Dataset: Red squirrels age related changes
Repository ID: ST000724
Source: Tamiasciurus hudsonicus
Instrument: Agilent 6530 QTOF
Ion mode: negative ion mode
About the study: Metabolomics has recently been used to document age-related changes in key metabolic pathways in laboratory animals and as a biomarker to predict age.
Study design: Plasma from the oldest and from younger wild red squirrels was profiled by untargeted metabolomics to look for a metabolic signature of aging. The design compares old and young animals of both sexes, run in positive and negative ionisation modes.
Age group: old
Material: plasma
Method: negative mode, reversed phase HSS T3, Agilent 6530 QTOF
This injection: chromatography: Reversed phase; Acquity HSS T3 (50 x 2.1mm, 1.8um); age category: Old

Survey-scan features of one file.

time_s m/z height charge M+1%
1314 807.508 3.9e3 - -
1314 665.391 3.8e3 1 48
1314 478.295 2.8e3 - -
1314 858.515 1.7e3 1 69
1314 949.537 1.3e3 - -
1315 967.577 4.6e3 1 58
1315 874.462 4.2e3 1 47
1315 624.263 2.1e3 1 32
1315 938.507 2.1e3 1 44
1315 857.336 1.8e3 1 50
1315 305.181 1.3e3 - -
1315 635.385 1.3e3 - -
1315 475.131 5.9e3 - -
1315 838.332 5.6e3 - -
1315 880.274 4.4e3 1 44
1315 839.347 4.4e3 1 52
1315 417.175 3.7e3 - -
1315 440.197 3.2e3 - -
1315 675.359 2.1e3 1 43
1315 201.802 1.9e3 - -
1315 489.190 1.5e3 - -
1315 383.254 1.4e3 1 38
1315 491.192 1.3e3 - -
1315 357.263 1.3e3 - -
1316 153.869 4.1e3 - -
1316 507.153 3.8e3 - -
1316 845.376 3.6e3 1 43
1316 494.108 3.2e3 - -
1316 155.865 2.8e3 - -
1316 835.350 2.7e3 1 72
1316 828.473 1.3e3 - -
1316 450.264 3.5e3 - -
1316 531.135 3.3e3 - -
1316 503.074 2.9e3 - -
1316 842.549 2.7e3 - -
1316 517.112 2.4e3 - -
1316 525.132 2.1e3 - -
1316 534.094 1.9e3 - -
1316 866.551 1.7e3 1 57
1316 515.096 1.3e3 - -
